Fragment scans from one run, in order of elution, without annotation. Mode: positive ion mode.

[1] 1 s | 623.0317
393.9628[15] 413.9683[10] 415.9671[9] 455.9826[13] 475.9890[14] 477.9857[29] 540.0032[81] 541.0087[9] 558.0135[24] 623.0322[100]

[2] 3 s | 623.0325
393.9625[13] 413.9687[10] 415.9644[10] 455.9832[11] 475.9891[15] 477.9853[25] 540.0044[68] 541.0091[7] 558.0128[22] 623.0314[100]

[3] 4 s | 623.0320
393.9604[12] 413.9713[11] 415.9652[12] 455.9832[14] 475.9886[17] 477.9864[30] 540.0045[72] 541.0067[9] 558.0139[26] 623.0317[100]

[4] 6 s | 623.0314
393.9625[12] 413.9706[8] 415.9664[10] 455.9807[15] 475.9899[17] 477.9850[26] 540.0041[74] 541.0074[8] 558.0151[23] 623.0307[100]

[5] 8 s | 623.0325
393.9631[16] 413.9704[10] 415.9668[11] 455.9832[16] 475.9884[17] 477.9853[32] 540.0034[83] 541.0059[11] 558.0164[26] 623.0323[100]

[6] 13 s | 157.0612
81.0129[8] 82.0210[15] 83.0288[38] 93.0145[31] 95.0302[6] 110.0432[100] 111.0458[7]

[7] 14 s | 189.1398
67.0204[5] 84.0494[100] 130.0610[13] 144.1138[13]

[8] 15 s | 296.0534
86.0653[21] 104.0783[100] 236.9764[16] 296.0534[8]

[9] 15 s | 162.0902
84.9971[63] 102.0626[94] 103.0102[79] 103.0658[7] 104.0132[4] 162.0900[100]

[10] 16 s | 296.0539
71.0397[10] 86.0651[36] 104.0779[100] 128.0796[7] 132.0770[7] 161.9721[26] 212.1132[12] 230.1225[37] 236.9781[30] 258.1212[16]

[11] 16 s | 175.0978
70.0318[100] 71.0163[4] 71.0354[9] 98.0288[7] 116.0431[23] 130.0720[22] 158.0682[10] 175.0951[4]

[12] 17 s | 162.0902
60.0452[4] 84.9971[53] 102.0625[90] 103.0103[73] 103.0661[5] 162.0900[100]

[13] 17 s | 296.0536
86.0651[25] 104.0784[100] 105.0822[5] 117.9777[5] 161.9733[30] 230.1231[8] 236.9764[17] 258.1206[5] 296.0539[8]

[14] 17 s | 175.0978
70.0318[100] 71.0364[6] 116.0437[12] 130.0716[22] 175.1002[7]

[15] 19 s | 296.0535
86.0655[27] 104.0783[100] 117.9787[8] 120.0540[17] 161.9727[16] 212.1100[6] 230.1225[21] 236.9768[22] 258.1173[6] 296.0530[8]

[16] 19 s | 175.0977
70.0318[100] 116.0426[10] 130.0723[22] 175.0970[7]

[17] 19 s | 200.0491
68.0143[9] 70.0322[24] 84.9977[16] 86.0667[8] 88.0560[10] 95.0303[100] 96.0279[8] 126.0006[11] 154.1106[10] 158.1070[25]

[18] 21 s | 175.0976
70.0318[100] 71.0163[4] 72.0473[5] 98.0304[5] 116.0436[14] 117.0282[8] 130.0723[22] 158.0675[6] 175.0981[8]

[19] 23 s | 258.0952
84.0494[58] 84.9972[15] 86.0654[50] 98.9549[17] 104.0784[65] 112.0229[24] 124.0133[100] 124.9737[98] 130.0244[31] 184.0531[59]

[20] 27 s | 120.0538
77.0061[56] 78.0098[5] 91.0240[41] 95.0190[22] 102.0173[9] 103.0254[100] 104.0281[13] 105.0162[29] 118.0383[9] 120.0541[18]

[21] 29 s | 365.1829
120.0540[20] 164.0849[60] 168.0442[17] 188.0506[21] 196.1137[16] 203.1203[17] 212.1100[34] 230.1221[80] 281.1360[100] 329.1597[24]

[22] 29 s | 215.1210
70.0317[41] 72.0476[61] 116.0434[100] 117.0465[5] 139.0628[5]

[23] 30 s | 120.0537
77.0061[49] 78.0097[4] 91.0238[35] 95.0195[18] 102.0171[8] 103.0252[100] 104.0292[13] 105.0161[26] 118.0386[9] 120.0539[14]

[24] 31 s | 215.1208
70.0317[36] 72.0478[40] 86.0655[5] 116.0434[100] 117.0452[4] 138.0763[5]

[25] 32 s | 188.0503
91.0236[16] 115.0269[33] 117.0315[14] 118.0381[100] 119.0413[8] 142.0405[22] 143.0487[66] 144.0558[25] 146.0362[29] 170.0391[10]

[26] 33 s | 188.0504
86.0653[8] 91.0238[18] 115.0270[36] 117.0315[14] 118.0381[100] 142.0410[25] 143.0488[68] 144.0560[26] 146.0359[34] 170.0385[12]

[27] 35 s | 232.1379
72.0477[12] 74.0271[7] 84.9972[100] 86.0653[17] 144.0777[9] 173.0591[8] 232.1378[7]

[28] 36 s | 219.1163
86.0656[100] 97.9944[15] 120.0540[37] 124.0495[33] 130.0398[23] 132.0765[35] 142.0619[12] 145.0521[18] 158.0370[18] 173.1080[13]

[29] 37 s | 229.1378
70.0316[30] 72.0476[24] 84.9972[100] 86.0654[43] 109.0482[11] 110.0551[14] 116.0435[45] 144.0779[9] 168.0375[41] 183.0616[23]

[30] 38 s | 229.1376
70.0313[29] 72.0476[21] 84.9970[100] 86.0654[40] 109.0478[11] 110.0555[11] 116.0433[43] 144.0777[9] 168.0373[30] 183.0620[16]

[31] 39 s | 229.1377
70.0316[25] 72.0475[15] 84.9971[100] 86.0654[38] 109.0479[9] 110.0546[8] 116.0434[42] 144.0781[9] 168.0369[23] 183.0623[12]

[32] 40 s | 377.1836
116.0437[11] 150.0676[13] 180.0810[8] 198.0934[18] 215.1211[7] 216.1053[100] 217.1089[10] 293.1370[37] 341.1606[29] 359.1719[8]

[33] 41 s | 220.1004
90.0244[17] 95.0196[13] 97.9941[24] 103.0257[25] 119.0455[8] 120.0539[100] 124.0491[45] 142.0614[18] 184.0764[13] 202.0881[12]

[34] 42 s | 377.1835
116.0434[12] 150.0678[15] 180.0809[7] 198.0936[18] 215.1215[6] 216.1055[100] 217.1088[11] 293.1371[40] 341.1611[32] 359.1718[8]

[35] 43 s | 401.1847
138.0668[76] 150.0677[45] 162.0690[100] 163.0538[42] 177.0699[61] 180.0815[32] 194.0981[54] 291.1212[55] 315.1231[28] 341.1610[29]

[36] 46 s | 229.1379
69.0360[6] 70.0318[45] 72.0475[24] 84.9974[17] 86.0655[80] 109.0477[5] 110.0561[6] 116.0435[100] 168.0372[17] 183.0625[9]

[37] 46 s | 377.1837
116.0443[10] 150.0683[16] 180.0822[7] 188.0512[8] 198.0938[18] 216.1054[100] 217.1093[11] 293.1373[36] 341.1610[31] 359.1731[7]

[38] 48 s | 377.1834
116.0435[12] 150.0680[18] 180.0822[8] 188.0509[18] 198.0931[16] 216.1053[100] 217.1083[10] 293.1371[37] 294.1406[8] 341.1608[26]

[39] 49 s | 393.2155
150.0676[13] 164.0850[32] 212.1101[27] 216.1052[19] 230.1221[100] 307.1533[19] 309.1692[67] 339.1808[14] 355.1766[17] 357.1923[24]

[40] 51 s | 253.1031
109.0479[9] 110.0427[10] 120.0541[100] 121.0568[8] 123.0286[10] 129.0754[9] 136.9913[11] 166.0636[14] 168.0374[25] 236.0346[7]

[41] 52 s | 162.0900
84.9972[62] 102.0629[76] 103.0097[64] 115.0272[28] 116.0284[22] 117.0295[38] 118.0343[34] 131.0423[30] 133.0574[22] 162.0900[100]

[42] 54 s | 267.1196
74.0267[10] 103.0257[7] 120.0540[100] 121.0569[8] 136.0369[34] 146.0358[22] 166.0646[15] 168.0368[25] 183.0621[17] 188.0510[17]

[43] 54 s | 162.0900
84.9970[49] 102.0631[63] 103.0102[73] 115.0270[37] 116.0279[31] 117.0297[29] 118.0358[44] 131.0431[32] 133.0609[35] 162.0902[100]

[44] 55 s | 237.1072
103.0259[7] 120.0541[100] 121.0570[9] 132.0553[15] 166.0638[12]

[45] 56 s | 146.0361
91.0238[100] 92.0271[8] 115.0270[27] 116.0303[13] 117.0307[74] 118.0377[65] 128.0255[11] 143.0487[36] 144.0560[37] 146.0364[87]

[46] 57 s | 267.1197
74.0274[12] 103.0251[9] 120.0541[100] 121.0566[9] 136.0368[30] 144.0565[5] 146.0362[15] 166.0645[16] 168.0378[6] 188.0507[12]

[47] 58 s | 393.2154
150.0678[14] 164.0849[23] 212.1102[22] 216.1052[22] 230.1221[100] 231.1258[12] 307.1537[30] 309.1694[45] 355.1775[22] 357.1919[13]

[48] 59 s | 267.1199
74.0272[9] 103.0258[7] 110.0431[5] 120.0541[100] 121.0572[11] 136.0371[46] 146.0363[16] 166.0642[12] 168.0372[7] 188.0498[9]

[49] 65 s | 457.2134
86.0653[24] 116.0433[35] 164.0849[46] 212.1105[35] 229.1380[34] 230.1226[99] 373.1670[100] 374.1704[29] 403.1787[22] 421.1901[32]

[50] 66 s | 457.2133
86.0652[19] 116.0435[30] 164.0846[49] 212.1101[29] 229.1379[36] 230.1225[82] 373.1676[100] 374.1711[22] 403.1784[19] 421.1908[32]

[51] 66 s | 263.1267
70.0313[14] 86.0654[40] 120.0542[100] 130.0401[14] 132.0554[37] 144.0565[49] 146.0369[17] 159.0694[54] 170.0388[29] 188.0508[19]

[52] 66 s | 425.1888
86.0651[20] 164.0848[42] 194.0978[23] 196.1153[17] 212.1101[30] 230.1223[100] 341.1432[69] 342.1457[16] 371.1548[24] 389.1643[49]

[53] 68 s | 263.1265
70.0317[20] 86.0656[22] 120.0540[100] 130.0390[12] 132.0563[18] 144.0569[23] 146.0369[16] 159.0690[22] 170.0388[15] 188.0511[17]

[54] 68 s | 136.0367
91.9938[13] 94.0103[9] 109.0229[8] 119.0083[100] 120.0117[9] 136.0367[69]

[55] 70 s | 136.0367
78.0016[5] 91.9940[17] 94.0092[7] 119.0083[100] 120.0098[5] 136.0367[49]

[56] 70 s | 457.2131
86.0656[22] 116.0435[38] 136.0387[19] 164.0849[47] 212.1094[25] 229.1385[41] 230.1223[70] 373.1674[100] 374.1703[24] 421.1913[27]

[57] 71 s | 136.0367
78.0008[17] 79.0093[8] 91.9942[19] 94.0097[6] 96.0145[8] 109.0225[7] 119.0084[100] 120.0083[6] 124.0115[6] 136.0372[64]

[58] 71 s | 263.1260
70.0309[19] 84.0128[18] 84.9971[10] 86.0651[20] 103.0256[12] 120.0540[100] 132.0558[8] 146.0359[16] 170.0385[9] 188.0505[15]

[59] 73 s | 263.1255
70.0314[17] 84.0131[12] 84.9972[8] 86.0650[17] 103.0255[14] 120.0539[100] 121.0574[9] 144.0566[9] 146.0356[15] 188.0510[14]

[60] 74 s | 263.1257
70.0318[27] 84.0128[12] 84.9966[11] 86.0649[19] 103.0251[14] 120.0539[100] 121.0567[7] 146.0358[14] 188.0505[16] 261.1180[7]

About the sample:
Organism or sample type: Alboleptonia adnatifolia
Acquired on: impact HD
This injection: setting: wild collected, mushroom festival, rural; extract: methanol; material: mushroom fruiting body tissue
Title: Mount Pisgah Mushrooms 2019 Samples
Tags: Mushrooms, Mount Pisgah
Repository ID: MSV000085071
